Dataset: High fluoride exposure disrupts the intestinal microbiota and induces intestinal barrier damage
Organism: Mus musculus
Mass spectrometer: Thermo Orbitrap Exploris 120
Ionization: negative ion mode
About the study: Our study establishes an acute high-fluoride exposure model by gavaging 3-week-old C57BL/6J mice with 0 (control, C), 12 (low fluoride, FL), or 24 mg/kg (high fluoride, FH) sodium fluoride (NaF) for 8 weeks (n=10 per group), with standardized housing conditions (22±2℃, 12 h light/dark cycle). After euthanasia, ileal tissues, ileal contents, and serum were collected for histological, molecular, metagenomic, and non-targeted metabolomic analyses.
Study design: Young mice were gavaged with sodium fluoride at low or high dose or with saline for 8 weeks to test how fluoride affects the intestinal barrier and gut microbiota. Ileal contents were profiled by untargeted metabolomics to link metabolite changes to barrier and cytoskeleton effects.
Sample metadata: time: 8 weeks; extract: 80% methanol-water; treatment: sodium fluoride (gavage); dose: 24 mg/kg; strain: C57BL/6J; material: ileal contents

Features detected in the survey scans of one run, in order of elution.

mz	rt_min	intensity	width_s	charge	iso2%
601.0185	0.54	1.4e6	1	-	-
603.0174	0.54	1.2e6	1	-	-
503.0157	0.54	1.0e6	1	-	-
602.0196	0.54	1.0e6	1	-	-
146.9608	0.54	3.9e5	3	-	-
470.9033	0.55	2.4e6	1	-	-
456.9233	0.55	1.7e6	1	-	-
426.9310	0.55	1.3e6	1	-	-
307.1503	0.55	1.2e6	2	1	-
382.0219	0.55	1.1e6	1	-	-
268.0420	0.55	8.8e5	1	-	-
472.9013	0.55	5.8e5	2	-	-
669.0033	0.55	4.5e5	1	-	-
543.9104	0.55	4.5e5	1	-	-
375.1246	0.55	3.9e5	1	-	-
522.9131	0.55	3.1e6	1	-	-
356.9228	0.55	2.7e6	1	1	-
590.9005	0.55	2.5e6	1	1	46
509.0330	0.55	1.9e6	1	-	-
538.8900	0.55	1.4e6	1	-	-
441.0454	0.55	1.4e6	1	1	-
524.9115	0.55	1.4e6	1	-	-
287.0840	0.55	9.8e5	1	-	-
222.0369	0.55	9.8e5	2	-	-
607.8783	0.55	5.0e5	2	-	-
216.9368	0.55	4.6e5	1	-	-
612.8949	0.56	3.1e6	1	1	-
424.9092	0.56	2.5e6	1	1	-
242.9434	0.56	2.3e6	2	-	-
327.0652	0.56	2.1e6	2	-	-
560.8837	0.56	1.9e6	1	1	19
492.8963	0.56	1.8e6	1	1	-
395.0523	0.56	1.8e6	1	1	-
658.8877	0.56	1.4e6	1	1	40
336.0291	0.56	1.2e6	2	-	-
577.0201	0.56	1.1e6	1	-	-
355.0710	0.56	1.0e6	1	1	-
423.0585	0.56	9.1e5	1	-	-
645.0075	0.56	9.0e5	1	-	-
404.0168	0.56	8.8e5	1	-	-
